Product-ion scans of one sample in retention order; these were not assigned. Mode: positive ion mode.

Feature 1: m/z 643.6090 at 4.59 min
183.1739:529
240.2322:10000
241.2348:2098
242.2369:511
301.2858:1444
343.2956:8315
344.2990:1787

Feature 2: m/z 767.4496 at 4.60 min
240.2303:2109
241.2354:448
262.2128:737
343.2987:1951
344.2998:708
365.1406:506
365.2770:10000
366.2789:2341
367.2774:462
375.4610:434
558.9860:448
765.5681:506

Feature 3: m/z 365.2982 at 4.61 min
109.1035:1183
110.0692:1291
111.0831:1021
123.0789:1399
125.0965:1076
126.0507:2097
165.0945:1452
171.0228:1021
173.1342:968
179.1246:1399
212.9915:1183
213.0727:1130
215.1619:1130
231.1070:1021
232.0782:1130
235.2113:1021
236.0842:1021
240.2318:10000
262.2105:3064
263.0573:1076
282.9478:1076
301.1639:1130
307.2723:7260
308.2736:1130
310.2052:1076
310.3344:1021
327.1577:1021
329.2448:1021
349.2610:968
350.2561:2474
355.1747:1130
362.7703:3012
362.8292:1076
363.1683:914
363.2558:2905
363.7690:1021

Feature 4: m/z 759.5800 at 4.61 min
92.8580:538
117.0708:564
120.0873:590
132.0665:538
141.0697:513
147.0770:590
168.0948:513
171.0982:538
207.1279:564
219.1342:538
221.1499:538
226.2097:564
240.2320:10000
241.1423:564
241.2330:2847
275.1697:538
299.1902:564
308.2715:538
315.6915:615
317.1627:538
343.1238:564
343.2945:5078
344.2974:974
365.2774:2922
366.2785:615
367.2317:590
411.2555:641
439.2082:538
439.4957:641
475.7936:641
491.2650:538
535.0448:564
574.3624:564
578.8356:538
594.0204:564
733.9453:615

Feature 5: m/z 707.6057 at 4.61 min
107.0470:583
125.0965:583
126.0513:796
240.2340:928
262.2151:1101
307.2728:2003
308.2734:424
362.2701:411
365.1476:544
365.2777:10000
366.2807:2214
367.2821:729
484.3053:451
671.4141:438
705.0587:411
705.5790:504

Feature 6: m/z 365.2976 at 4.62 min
97.0638:1448
117.0880:1645
126.0509:4277
133.0875:1316
141.0661:1382
147.0794:1382
148.0551:1250
156.0863:1250
157.1219:1908
161.1365:1316
173.1300:1448
193.1703:1645
202.1195:1316
212.1595:1448
217.0788:1316
225.1483:1382
231.0525:1250
235.1503:1645
239.0904:1250
240.2385:2303
243.0946:1316
249.1772:1382
261.1517:1316
262.2120:7833
263.2213:3750
267.1164:1316
268.0107:1579
275.1564:1448
281.1314:1316
285.1895:1842
307.2707:10000
309.2775:1448
311.9229:1316
343.1716:1448
349.2035:2962
355.2758:1382

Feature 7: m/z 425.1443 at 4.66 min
127.0811:2898
135.0811:3623
149.0899:3478
151.1458:3333
163.0957:3044
173.1164:3187
175.0581:2898
175.1501:2898
179.1085:3187
187.1145:3044
213.1626:2898
229.1525:3187
239.1734:3044
250.1848:2898
259.0899:2898
261.1388:2898
265.1282:3044
275.1531:3187
293.1103:3333
314.1530:3478
343.1789:3187
349.2383:3187
358.0768:3044
364.0950:3478
366.2225:3187
381.2306:2898
382.9911:3044
387.1461:3044
395.0708:3912
403.7903:3187
409.2137:3044
410.0970:10000
410.1513:3187
411.0902:3333
422.2869:3187
423.2773:5072

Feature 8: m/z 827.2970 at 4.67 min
395.0733:2852
396.0764:800
425.1202:10000
426.1241:2249

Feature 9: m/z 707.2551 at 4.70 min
125.0610:809
143.0734:421
335.0533:1246
337.1081:437
365.0989:10000
366.1029:3770
367.1049:453
384.1223:405

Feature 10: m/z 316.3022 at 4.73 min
105.0339:608
137.1363:537
143.1058:483
149.0596:4312
155.1092:483
165.1283:447
175.1161:429
197.1902:1074
201.1203:429
214.2145:984
225.1673:411
248.2408:590
250.2512:2003
251.2562:1377
253.0644:573
271.0828:429
274.0441:483
278.2523:429
279.2263:590
280.0591:411
280.2628:10000
281.2660:2935
282.2762:537
283.1938:698
296.0327:573
298.2726:1395
299.2782:769
314.1885:644

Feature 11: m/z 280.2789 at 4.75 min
100.0480:4181
107.0798:3635
109.0992:3452
110.0608:3817
111.1208:4543
123.0695:3452
135.1134:4181
136.0742:3635
139.0761:4543
165.0515:3817
173.0593:4363
183.1007:4363
191.1061:4181
200.0867:3452
247.1437:3999
247.2500:3452
248.2337:5087
250.2508:4725
251.2551:6181
254.2389:3635
261.1830:3090
262.2516:10000
265.1409:2908
271.1378:3452
278.1843:4543
278.2446:5452

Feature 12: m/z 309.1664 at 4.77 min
77.9828:3096
99.0463:3214
105.0325:2856
107.0478:5712
121.0624:2737
131.0839:2856
133.0634:5238
137.0606:2737
149.0973:2975
151.0555:2737
157.0628:6310
161.0578:10000
162.0665:7499
163.0714:2856
172.0175:3214
175.0748:4879
178.1320:3214
185.0957:4285
186.0997:2619
191.0886:2737
193.1013:2737
205.0728:4167
207.0780:3929
208.0817:2975
213.0786:2737
228.9962:3214
229.0878:3331
235.0734:4523
239.1095:4047
249.0919:2737
249.1251:8452
250.1317:4762
268.1073:2856
277.1216:6786
278.1393:3096
291.1908:3331

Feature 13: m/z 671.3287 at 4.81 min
102.0707:4347
111.0434:5361
121.0997:3332
133.0876:3187
134.9911:3622
143.0834:3478
155.0647:3332
175.1056:3766
177.1134:4203
202.0942:3766
208.1420:3187
232.1298:3187
239.1213:3332
245.0637:3187
267.1588:3332
285.1880:3766
287.1875:3332
299.1731:3478
316.6779:3478
330.1964:3911
352.2024:3332
361.7168:3766
362.2388:3332
365.1334:5072
383.2055:3766
390.7144:3478
395.2231:4058
435.2692:3187
493.7890:3766
573.8291:3332
593.3522:3911
600.4000:3766
637.3270:4491
663.7092:3622
669.2712:10000
669.3552:5794

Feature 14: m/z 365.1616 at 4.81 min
121.0649:7586
148.1278:7930
151.1166:7930
155.1037:6898
157.0790:6554
163.0679:6554
166.1288:7586
178.0911:7586
244.0750:8618
244.1526:8962
249.1453:6554
275.1435:8618
293.2297:10000
311.1231:9656
323.0855:6554
326.3062:8274
347.2033:5516
349.2609:7586
362.3788:6554
363.1476:6554
363.1966:5516

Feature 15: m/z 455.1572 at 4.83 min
119.0822:897
127.1126:987
133.1014:1391
135.0813:1077
161.0155:897
174.9873:942
175.1451:942
177.0024:852
245.1282:987
253.1943:852
283.1454:942
291.0737:897
293.1516:1032
296.0419:897
297.0450:1032
303.1721:897
315.1904:942
319.1889:673
335.2337:1122
364.1890:1211
401.2261:852
402.2701:942
415.1396:1032
425.0841:2960
426.0838:1929
427.0852:1077
438.2966:1032
439.2818:807
440.1078:10000
441.1069:2243
442.1086:852
448.7094:852
453.0661:1122
453.1221:1256
453.2453:1300

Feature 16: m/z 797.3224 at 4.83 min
128.1076:697
133.0624:767
145.0995:697
185.0915:767
190.1210:732
210.0741:836
217.1582:697
253.0677:801
267.1557:941
279.1617:767
281.1817:767
351.6953:975
365.1351:10000
365.2801:801
366.1374:2751
367.1039:767
367.1437:871
374.1066:697
401.1823:697
420.4958:836
425.0832:1080
426.0843:2439
439.2253:732
439.8005:836
440.1133:1150
455.1293:5542
456.1370:1708
459.2401:906
472.0244:801
505.2980:836
505.3651:767
510.5045:906
522.2098:767
568.6737:732
637.3525:732
667.1303:1115

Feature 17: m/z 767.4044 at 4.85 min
117.0752:707
143.0757:707
152.0835:742
171.1334:742
175.1082:919
177.0923:707
187.1120:742
207.1107:742
219.1461:778
228.1456:989
252.1323:1096
288.2881:1201
295.1086:813
316.1935:778
317.2160:707
335.1353:778
335.2183:10000
336.2232:1731
337.1041:5830
337.1674:742
337.2012:1520
337.2328:989
338.1041:1484
339.1912:742
343.0762:707
367.2166:742
424.8324:707
425.0850:2120
426.0835:742
444.5453:742
448.8650:707
455.1291:5581
456.1368:3604
615.9670:778
651.6765:883
753.4259:883

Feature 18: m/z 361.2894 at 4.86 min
97.1010:678
105.0339:1864
106.0362:779
109.1035:712
115.0853:678
116.0705:644
122.0356:678
125.0965:1119
135.0789:779
137.0547:814
152.1129:644
163.0744:4373
164.0811:644
197.1085:779
199.1458:644
205.1211:814
226.2164:10000
227.2186:2440
247.1328:779
259.2436:712
277.1996:542
283.1819:644
287.2244:712
287.2664:678
307.1830:475
343.2052:814
359.1387:644
359.2129:542

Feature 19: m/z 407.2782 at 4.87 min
121.0379:10000
123.0149:4153
177.0022:4153
179.1033:3692
187.1499:2922
207.1420:3077
219.0783:2922
257.0364:2922
257.1097:3230
259.1668:3230
277.1752:3077
287.0964:3077
299.1214:3230
346.0764:2922
358.2312:2922
365.1733:4770
366.1999:4153
367.1783:4153
371.2273:2922
371.2807:3230
375.2800:3384
381.1415:3077
389.2447:9540
390.2455:9386
391.2478:4459
405.2678:4306

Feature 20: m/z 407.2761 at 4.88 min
93.0439:1124
108.0837:1292
111.0434:1797
121.0387:2585
121.0647:1124
121.0997:1741
122.0352:1068
133.0990:1236
139.0708:1124
139.1154:1629
149.0948:1460
165.0849:1741
175.1450:1292
201.1034:1236
220.0417:1236
248.2454:1068
266.1563:1348
270.8435:1180
272.9876:1068
275.1204:1068
279.3044:1124
281.0982:1292
293.1956:1460
297.6928:1516
311.2390:1068
326.3277:1068
329.2469:1068
339.2204:1516
349.1829:1292
361.3010:1292
366.1392:1516
389.2405:10000
390.2530:2809
391.2481:1516
405.2186:1741
405.2552:2191

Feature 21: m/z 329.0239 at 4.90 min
97.1030:632
98.9838:10000
105.0340:895
109.0952:632
116.9913:553
121.0975:579
125.1588:658
127.1148:526
133.0853:526
141.0898:605
145.9028:526
149.0597:1947
157.1214:579
169.1017:553
173.1288:605
174.9914:8027
175.9932:974
176.9885:2343
192.0667:710
193.0019:526
207.0706:579
209.1241:737
216.1923:553
219.1784:553
219.2049:553
251.0005:1237
269.1056:710
274.2010:632
281.1349:684
285.2776:763
286.2863:1526
291.1973:605
293.2114:921
294.2041:553
311.2204:553
327.1891:2079

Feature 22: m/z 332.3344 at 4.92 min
98.9836:5000
100.9891:1207
105.0307:3565
110.1047:1380
117.0687:1092
121.1009:1553
128.1165:1380
132.0780:1207
133.1059:1265
139.1085:1092
141.0898:1839
149.0584:10000
151.0702:1322
160.0859:1150
165.1232:1092
174.9927:1322
175.9907:1207
176.9901:2989
188.1196:1092
189.1080:1207
199.1403:1092
210.0682:1150
221.0840:1265
238.2183:1265
246.0981:1092
254.9904:2012
266.2158:1150
270.2813:2299
271.0595:1380
277.2241:1437
279.2266:2241
288.2025:1265
295.2259:2070
311.1582:1265
313.2534:1553
315.1918:1437

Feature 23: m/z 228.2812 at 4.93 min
76.9940:4684
121.1022:4684
125.9697:4256
144.9845:4044
149.0599:3831
149.1289:4044
155.0671:4469
162.0059:4469
163.9392:10000
181.9536:5533
183.0817:6171
191.0996:4469
209.1529:4896
212.2384:4684
226.2128:4044

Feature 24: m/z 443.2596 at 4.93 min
95.0607:503
105.0692:455
203.1243:598
216.0432:574
245.1372:455
253.1435:478
255.0609:526
261.1134:503
271.0628:478
274.0694:550
283.0884:503
328.1728:526
341.1077:431
355.1031:2823
359.0742:407
369.1253:790
371.1360:1316
371.1675:550
382.7775:574
385.1736:1077
399.1699:10000
399.2531:478
400.1726:3183
401.1863:670
406.9208:503
409.4031:574
413.1849:1244
425.2518:503
427.2022:957
441.1953:431
441.3813:503

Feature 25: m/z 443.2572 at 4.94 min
93.0689:544
169.0863:594
171.1192:570
173.0753:644
179.1062:570
237.1518:644
269.1384:544
283.0786:544
295.1942:594
296.2061:594
311.0637:544
323.1465:544
327.0862:544
327.2675:570
341.1127:1114
342.1858:544
343.0690:544
355.1028:1956
356.1167:1015
357.1187:619
359.7120:669
361.9629:544
364.2853:594
371.1447:743
385.1656:1114
390.1451:570
399.1709:10000
399.4639:544
400.1732:1585
401.1778:1486
409.2586:817
413.1837:1956
414.1804:619
415.2023:941
427.2070:718
429.3151:594

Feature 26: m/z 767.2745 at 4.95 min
365.0631:3037
395.1107:10000
396.1131:2264

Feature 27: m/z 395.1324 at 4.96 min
111.0790:4139
145.1043:4139
149.0197:4657
153.0462:4139
167.1092:4310
195.1177:3621
213.1571:3621
225.0482:4139
227.0629:3794
232.1965:3450
246.0795:3621
247.1691:3450
257.7160:3276
265.1771:3794
267.1557:4310
273.1816:3276
311.0601:3276
315.0492:3621
316.1229:4139
322.0537:4827
336.2829:3450
347.1872:3276
365.0655:6379
366.0556:8278
373.1496:3966
377.2661:2760
380.0828:10000
380.2419:4139
381.0886:5347
393.2208:4827
393.2646:9488

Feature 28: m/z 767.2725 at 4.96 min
252.0914:423
350.0465:423
365.0621:3308
366.0662:919
395.1106:10000
396.1149:2827
397.1208:525
427.2551:408
664.6625:408

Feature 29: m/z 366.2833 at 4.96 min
102.0567:1151
126.0590:841
127.0207:1063
166.0904:929
190.0854:1107
198.1148:1018
201.1148:885
209.0724:885
210.1122:1726
222.1140:1372
229.1892:797
267.1784:885
280.1928:841
297.0552:885
301.1159:841
348.2517:10000
349.2584:2877
364.1600:1239

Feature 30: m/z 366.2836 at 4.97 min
95.0840:631
99.9448:698
105.0704:698
108.0884:631
121.0998:831
123.1121:631
133.0968:665
135.1185:698
137.1317:665
146.0807:631
157.0916:931
160.1187:797
165.1233:731
168.0976:631
215.1064:731
221.1019:797
224.1305:698
229.1950:797
231.1465:631
251.0886:698
266.1785:665
296.1719:698
298.1323:698
307.1384:1129
342.1784:698
348.2520:10000
349.2556:3355
351.1438:665

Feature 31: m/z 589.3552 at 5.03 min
97.0658:830
97.1010:830
107.0885:906
124.0690:868
139.0775:868
141.1062:1019
153.0928:906
157.0864:1132
213.1104:5625
227.1278:5093
228.0674:868
228.1328:1510
277.1752:1245
340.1253:906
364.7214:906
365.1908:1359
383.2040:7661
384.2054:2605
396.8689:868
397.2192:2264
401.2181:10000
402.2225:1849
403.2820:981
415.2332:6489
416.2346:1207
417.2360:1510
457.3159:1094
535.2938:868
536.2948:868
542.2291:868
549.8435:1019
553.3007:7998
554.3045:3284
555.3095:1057
571.3091:9360
572.3190:1396

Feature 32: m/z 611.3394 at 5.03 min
97.0970:4390
126.1058:6827
135.1182:4633
141.1086:4633
171.1008:4877
188.1113:7560
189.0997:5120
211.0230:5120
215.1120:4633
229.0859:4390
229.9961:4633
230.1469:4877
251.0442:4877
255.1138:3900
267.1100:4633
267.1652:4877
314.1779:5120
316.2958:5363
355.8833:6097
368.1886:4633
371.1986:5853
399.1615:4633
423.2028:9267
436.0888:4877
453.2815:5363
506.0308:5363
525.2806:5853
534.5115:5363
555.3738:4877
561.3953:4633
570.3812:4633
584.2967:5610
590.8508:6097
605.0612:5363
608.3030:4633
609.3299:10000

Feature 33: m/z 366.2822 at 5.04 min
122.0949:2533
131.0063:2668
147.0536:5466
153.0510:2668
155.0820:2533
155.1142:2668
158.0784:2800
161.0961:2800
165.0614:2533
170.0814:2933
177.0869:2800
182.0984:3466
193.1510:2800
206.0447:3068
210.1102:2933
224.1303:2533
227.1226:3068
229.1349:2267
243.0974:2533
257.1703:3734
267.1620:2533
281.2581:2800
282.0690:3601
293.1955:2668
295.1016:2668
303.2044:2668
304.1246:2533
326.0439:3201
331.2339:3068
335.1788:3333
348.2026:2533
348.2563:10000
349.2534:3866
350.2567:2533
351.2142:2533
364.2263:3734

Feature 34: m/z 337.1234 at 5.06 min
105.0699:3334
159.9653:3167
173.0491:3499
202.0548:3334
214.1248:3666
245.1167:3666
258.0608:3666
261.1424:3334
283.0350:3499
295.1053:4333
297.1786:3499
307.7100:4166
317.1934:3167
334.2952:3167
335.1828:3499
335.2209:10000

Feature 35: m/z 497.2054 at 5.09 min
106.0476:6053
125.0853:5262
131.1087:7894
147.1181:7106
171.1399:6316
175.1135:5000
177.1134:7106
185.1319:10000
187.1147:6578
190.1236:6053
195.1012:5791
199.0926:5000
202.0716:5791
211.1126:5791
241.0590:5000
251.1199:6053
261.1077:8156
269.2622:5000
278.2123:6578
283.1584:5000
291.1600:6840
303.0750:5791
379.2150:5791
395.2903:5262
427.2740:5525
437.7304:5262
439.3250:5262
445.3236:5262
447.1732:6053
459.7469:6053
460.2458:5791
461.3068:5262
463.2963:6053
465.2977:5791
478.1516:5525
482.2862:5262

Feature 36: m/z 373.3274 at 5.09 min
254.2483:10000
255.2496:1801

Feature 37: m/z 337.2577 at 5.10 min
109.0646:1118
109.0994:1304
142.0739:1242
160.9928:1677
163.1467:1677
173.0046:1180
195.1012:1242
207.0963:1180
231.1720:808
233.2246:1180
239.1736:1242
247.2409:1242
254.1124:1491
279.1582:1242
314.0582:1180
320.1974:1180
335.1678:994
335.2156:10000

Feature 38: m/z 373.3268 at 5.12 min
240.2295:405
254.2475:10000
255.2499:1672

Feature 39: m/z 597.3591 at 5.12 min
105.0672:2115
141.0875:2211
146.0927:2885
179.0689:1826
195.0680:2211
202.1141:1923
207.1372:2788
209.0293:1826
210.1173:1826
211.0838:1923
272.0556:1826
307.1696:2018
314.1781:1923
365.1471:2018
381.2625:1250
527.3700:1923
581.3331:1635
583.3177:1635
594.1372:1923
595.2951:1538
595.3470:10000

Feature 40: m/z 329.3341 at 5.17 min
149.0588:1035
268.2635:10000
269.2664:1462

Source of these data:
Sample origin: Homo sapiens
Acquired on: maXis
Preparation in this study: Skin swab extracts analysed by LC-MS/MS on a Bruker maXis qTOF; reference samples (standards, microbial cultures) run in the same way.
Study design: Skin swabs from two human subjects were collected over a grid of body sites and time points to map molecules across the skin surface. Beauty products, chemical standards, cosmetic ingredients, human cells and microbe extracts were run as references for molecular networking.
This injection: material: skin swab
Study: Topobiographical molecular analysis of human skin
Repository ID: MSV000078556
